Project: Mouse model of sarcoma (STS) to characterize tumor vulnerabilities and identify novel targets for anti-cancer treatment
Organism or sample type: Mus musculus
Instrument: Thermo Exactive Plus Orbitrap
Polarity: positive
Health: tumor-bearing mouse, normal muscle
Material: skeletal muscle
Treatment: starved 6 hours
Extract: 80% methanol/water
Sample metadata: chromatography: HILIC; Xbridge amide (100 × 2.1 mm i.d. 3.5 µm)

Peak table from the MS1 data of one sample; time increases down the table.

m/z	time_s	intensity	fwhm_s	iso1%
172.097	420	5.0e4	16	-
130.159	420	4.8e4	26	-
119.019	420	4.8e4	17	-
154.044	420	3.9e4	21	-
102.128	420	3.3e4	11	-
236.074	420	2.8e4	17	-
115.050	420	2.4e4	8	-
319.154	420	2.3e4	15	-
203.053	421	3.5e5	16	8
158.118	421	2.7e5	7	7
116.986	421	2.6e5	24	-
74.096	421	2.1e5	78	-
262.069	421	1.6e5	7	16
116.107	421	1.3e5	8	-
152.047	421	1.2e5	36	-
214.093	421	1.1e5	21	-
150.078	421	8.5e4	5	-
155.043	421	4.0e4	8	-
184.064	421	3.8e4	11	-
133.061	421	3.5e4	7	-
146.092	421	3.2e4	8	-
98.071	421	3.2e4	8	-
219.027	421	2.6e4	14	-
90.055	421	2.6e4	24	-
342.170	421	2.4e4	18	-
103.032	421	2.4e4	5	-
271.097	421	2.2e4	21	-
247.058	422	1.6e5	16	8
206.102	422	1.0e5	11	-
165.114	422	7.5e4	40	-
143.038	422	6.4e4	22	-
262.091	422	5.8e4	8	-
240.109	422	5.8e4	11	-
588.111	422	5.0e4	18	-
221.092	422	4.5e4	8	-
251.075	422	4.4e4	7	-
376.223	422	4.2e4	11	-
85.028	422	4.1e4	5	-
212.103	422	3.0e4	9	-
144.039	422	2.4e4	17	-
198.160	422	2.3e4	5	-
176.056	422	2.1e4	15	-
363.174	424	7.2e4	7	-
230.139	425	2.9e5	8	15
170.097	425	6.6e4	240	-
170.048	425	5.8e4	11	-
172.040	425	4.8e4	7	-
151.056	425	2.9e4	9	-
145.076	425	2.7e4	92	-
96.078	425	2.7e4	5	-
119.083	426	4.1e5	9	-
118.092	426	3.6e5	9	-
273.121	426	2.4e5	7	-
261.181	426	2.3e5	7	13
158.129	426	1.7e5	7	-
283.163	426	1.6e5	7	-
216.054	426	1.5e5	9	-
232.049	426	1.4e5	7	-
118.077	426	1.3e5	8	-
102.055	426	1.3e5	10	-
85.028	426	1.1e5	7	-
240.121	426	1.0e5	7	-
248.026	426	9.9e4	8	-
194.022	426	9.4e4	8	-
87.026	426	8.5e4	10	-
229.032	426	6.3e4	8	-
123.040	426	6.1e4	14	-
249.181	426	5.8e4	7	-
102.103	426	5.5e4	8	-
157.975	426	3.9e4	10	-
112.978	426	3.6e4	14	-
271.163	426	3.6e4	5	-
258.144	426	3.5e4	7	-
337.057	426	2.7e4	5	-
128.107	426	2.7e4	77	-
321.079	426	2.7e4	5	-
102.009	426	2.6e4	18	-
94.045	426	2.6e4	35	-
206.016	426	2.5e4	7	-
286.108	426	2.4e4	7	-
181.047	426	2.3e4	5	-
227.998	426	2.3e4	5	-
118.090	427	3.7e5	12	13
118.094	427	1.8e5	8	-
118.100	427	1.4e5	8	-
118.072	427	1.4e5	8	-
118.079	427	1.4e5	9	-
200.077	427	1.3e5	7	-
82.014	427	7.8e4	16	-
180.978	427	6.5e4	11	-
213.054	427	5.6e4	8	-
188.005	427	4.4e4	7	-
311.197	427	2.8e4	7	-
159.065	427	2.5e4	8	-
247.042	427	2.3e4	5	-
234.046	427	2.3e4	5	-
180.087	427	2.3e4	5	-
130.086	429	3.9e5	22	-
181.029	429	3.1e5	20	-
101.008	429	1.5e5	18	-
